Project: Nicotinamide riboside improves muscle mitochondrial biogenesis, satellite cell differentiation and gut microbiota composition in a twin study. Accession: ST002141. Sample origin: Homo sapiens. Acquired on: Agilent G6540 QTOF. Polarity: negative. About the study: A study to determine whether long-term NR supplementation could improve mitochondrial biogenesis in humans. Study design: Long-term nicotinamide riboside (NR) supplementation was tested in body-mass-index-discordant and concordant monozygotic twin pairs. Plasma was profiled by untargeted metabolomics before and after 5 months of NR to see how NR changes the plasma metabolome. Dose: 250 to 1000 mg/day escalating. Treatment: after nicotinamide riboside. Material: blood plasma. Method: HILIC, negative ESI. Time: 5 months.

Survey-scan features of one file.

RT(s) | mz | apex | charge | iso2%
552 | 418.993 | 7.9e2 | - | -
552 | 374.989 | 8.3e2 | - | -
553 | 356.992 | 9.1e2 | - | -
554 | 256.987 | 8.9e2 | - | -
554 | 480.997 | 8.1e2 | - | -
554 | 436.989 | 8.6e2 | - | -
554 | 244.986 | 8.5e2 | - | -
555 | 300.993 | 8.2e2 | - | -
555 | 226.996 | 8.1e2 | - | -
555 | 312.992 | 7.4e2 | - | -
556 | 434.996 | 8.2e2 | - | -
557 | 318.986 | 9.3e2 | - | -
557 | 406.999 | 8.2e2 | - | -
557 | 658.999 | 7.8e2 | - | -
557 | 392.990 | 7.5e2 | - | -
559 | 358.997 | 1.1e3 | - | -
559 | 474.994 | 8.2e2 | - | -
559 | 324.993 | 9.9e2 | - | -
559 | 528.998 | 8.4e2 | - | -
559 | 484.992 | 7.4e2 | - | -
560 | 545.002 | 8.1e2 | - | -
560 | 408.995 | 7.8e2 | - | -
560 | 490.994 | 7.6e2 | - | -
560 | 634.995 | 7.5e2 | - | -
560 | 300.992 | 9.7e2 | - | -
561 | 308.998 | 9.3e2 | - | -
561 | 368.991 | 7.6e2 | - | -
561 | 394.992 | 7.4e2 | - | -
562 | 400.993 | 8.6e2 | - | -
562 | 692.996 | 7.6e2 | - | -
562 | 468.995 | 7.5e2 | - | -
562 | 390.996 | 8.3e2 | - | -
562 | 384.997 | 7.8e2 | - | -
562 | 402.991 | 7.8e2 | - | -
563 | 613.003 | 8.3e2 | - | -
563 | 558.995 | 8.2e2 | - | -
563 | 498.999 | 7.7e2 | - | -
563 | 488.997 | 8.8e2 | - | -
563 | 370.999 | 7.5e2 | - | -
564 | 552.998 | 8.7e2 | - | -
564 | 439.003 | 7.5e2 | - | -
565 | 432.995 | 8.7e2 | - | -
565 | 449.004 | 8.3e2 | - | -
565 | 218.989 | 7.6e2 | - | -
566 | 256.987 | 9.4e2 | - | -
566 | 398.998 | 8.3e2 | - | -
566 | 706.998 | 7.4e2 | - | -
566 | 633.004 | 8.2e2 | - | -
566 | 424.992 | 7.6e2 | - | -
567 | 472.998 | 7.8e2 | - | -
567 | 566.994 | 7.8e2 | - | -
567 | 484.996 | 7.6e2 | - | -
567 | 514.996 | 7.5e2 | - | -
568 | 386.992 | 8.3e2 | - | -
568 | 791.005 | 7.5e2 | - | -
568 | 391.000 | 1.1e3 | - | -
568 | 554.999 | 9.0e2 | - | -
570 | 577.001 | 8.2e2 | - | -
570 | 274.993 | 7.6e2 | - | -
570 | 470.995 | 9.4e2 | - | -
570 | 505.001 | 8.7e2 | - | -
571 | 669.000 | 8.5e2 | - | -
571 | 564.996 | 7.8e2 | - | -
571 | 374.992 | 1.0e3 | - | -
571 | 376.988 | 8.6e2 | - | -
571 | 296.996 | 8.0e2 | - | -
571 | 418.988 | 7.7e2 | - | -
572 | 294.984 | 9.0e2 | - | -
572 | 488.992 | 7.9e2 | - | -
572 | 468.991 | 7.4e2 | - | -
573 | 570.998 | 8.5e2 | - | -
573 | 582.995 | 7.6e2 | - | -
573 | 440.997 | 1.1e3 | - | -
573 | 587.001 | 8.6e2 | - | -
574 | 396.993 | 1.1e3 | - | -
574 | 502.993 | 7.4e2 | - | -
574 | 276.992 | 1.1e3 | - | -
574 | 262.992 | 1.0e3 | - | -
574 | 418.995 | 9.0e2 | - | -
575 | 434.995 | 1.0e3 | - | -
575 | 1033.989 | 8.9e2 | 1 | -
575 | 541.000 | 8.2e2 | - | -
576 | 318.983 | 9.6e2 | - | -
576 | 584.997 | 9.2e2 | - | -
576 | 452.999 | 8.3e2 | - | -
576 | 614.999 | 8.2e2 | - | -
576 | 322.994 | 8.0e2 | - | -
576 | 342.986 | 7.5e2 | - | -
577 | 505.007 | 8.2e2 | - | -
578 | 374.988 | 1.0e3 | - | -
578 | 350.995 | 8.6e2 | - | -
578 | 259.001 | 8.3e2 | - | -
579 | 548.998 | 9.5e2 | - | -
579 | 368.995 | 8.9e2 | - | -
580 | 620.992 | 7.5e2 | - | -
581 | 618.997 | 7.4e2 | - | -
582 | 725.003 | 7.6e2 | - | -
582 | 302.991 | 7.5e2 | - | -
583 | 423.001 | 8.4e2 | - | -
584 | 132.868 | 7.9e2 | - | -
584 | 400.996 | 7.6e2 | - | -
585 | 376.993 | 8.0e2 | - | -
585 | 681.003 | 7.6e2 | - | -
585 | 604.998 | 7.7e2 | - | -
586 | 400.990 | 9.1e2 | - | -
586 | 180.974 | 8.1e2 | - | -
586 | 450.991 | 7.8e2 | - | -
587 | 386.994 | 8.4e2 | - | -
588 | 569.000 | 8.3e2 | - | -
588 | 292.986 | 8.0e2 | - | -
588 | 532.998 | 7.5e2 | - | -
589 | 332.997 | 8.1e2 | - | -
590 | 418.994 | 8.3e2 | - | -
590 | 490.992 | 8.2e2 | - | -
590 | 574.994 | 7.5e2 | - | -
590 | 350.990 | 1.1e3 | - | -
591 | 442.992 | 9.7e2 | - | -
592 | 594.997 | 7.4e2 | - | -
592 | 376.984 | 9.8e2 | - | -
593 | 338.996 | 9.5e2 | - | -
593 | 436.991 | 9.1e2 | - | -
593 | 318.988 | 8.6e2 | - | -
593 | 336.991 | 7.5e2 | - | -
595 | 294.984 | 9.5e2 | - | -
595 | 631.000 | 1.0e3 | - | -
595 | 562.995 | 9.0e2 | - | -
596 | 268.987 | 8.2e2 | - | -
596 | 306.996 | 8.2e2 | - | -
598 | 452.996 | 8.8e2 | - | -
598 | 362.988 | 7.8e2 | - | -
598 | 487.000 | 7.8e2 | - | -
598 | 454.994 | 7.7e2 | - | -
598 | 608.997 | 7.4e2 | - | -
598 | 432.995 | 9.1e2 | - | -
599 | 483.000 | 8.3e2 | - | -
599 | 376.991 | 9.2e2 | - | -
599 | 228.992 | 8.0e2 | - | -
599 | 420.990 | 7.6e2 | - | -
600 | 342.986 | 8.1e2 | - | -
601 | 356.995 | 9.1e2 | - | -
601 | 259.001 | 8.3e2 | - | -
601 | 638.996 | 8.2e2 | - | -
601 | 423.005 | 8.9e2 | - | -
601 | 479.002 | 7.5e2 | - | -
602 | 490.999 | 1.0e3 | - | -
602 | 400.998 | 8.7e2 | - | -
602 | 502.997 | 8.2e2 | - | -
603 | 350.991 | 8.2e2 | - | -
603 | 472.999 | 9.0e2 | - | -
603 | 422.997 | 7.9e2 | - | -
603 | 634.993 | 7.6e2 | - | -
604 | 346.996 | 8.6e2 | - | -
604 | 560.994 | 8.4e2 | - | -
604 | 448.992 | 7.8e2 | - | -
605 | 557.001 | 8.1e2 | - | -
605 | 526.991 | 7.7e2 | - | -
607 | 373.002 | 8.8e2 | - | -
607 | 663.004 | 7.6e2 | - | -
607 | 294.985 | 1.0e3 | - | -
607 | 546.997 | 7.7e2 | - | -
608 | 483.000 | 8.8e2 | - | -
609 | 134.865 | 8.6e2 | - | -
609 | 567.000 | 7.9e2 | - | -
609 | 476.990 | 7.5e2 | - | -
609 | 356.995 | 9.8e2 | - | -
609 | 326.993 | 7.7e2 | - | -
609 | 658.999 | 7.4e2 | - | -
610 | 314.989 | 1.0e3 | - | -
611 | 256.985 | 8.3e2 | - | -
611 | 388.991 | 7.9e2 | - | -
611 | 537.002 | 7.4e2 | - | -
612 | 565.004 | 8.7e2 | - | -
612 | 560.999 | 7.8e2 | - | -
612 | 464.999 | 7.6e2 | - | -
613 | 396.992 | 8.0e2 | - | -
613 | 418.997 | 8.0e2 | - | -
613 | 394.987 | 7.7e2 | - | -
614 | 294.987 | 8.4e2 | - | -
614 | 406.992 | 7.4e2 | - | -
614 | 300.993 | 8.7e2 | - | -
615 | 291.007 | 8.2e2 | - | -
615 | 368.992 | 9.2e2 | - | -
616 | 324.994 | 8.5e2 | - | -
616 | 384.994 | 8.1e2 | - | -
616 | 400.990 | 7.6e2 | - | -
617 | 306.997 | 7.9e2 | - | -
617 | 643.003 | 7.6e2 | - | -
617 | 308.998 | 1.1e3 | - | -
619 | 326.990 | 9.0e2 | - | -
619 | 751.010 | 8.3e2 | - | -
619 | 342.989 | 7.8e2 | - | -
619 | 354.991 | 7.6e2 | - | -
620 | 392.992 | 8.0e2 | - | -
620 | 280.985 | 7.8e2 | - | -
620 | 536.999 | 8.1e2 | - | -
620 | 292.986 | 7.8e2 | - | -
621 | 440.990 | 7.7e2 | - | -
621 | 516.994 | 7.6e2 | - | -
621 | 432.994 | 8.2e2 | - | -
622 | 341.003 | 1.0e3 | - | -
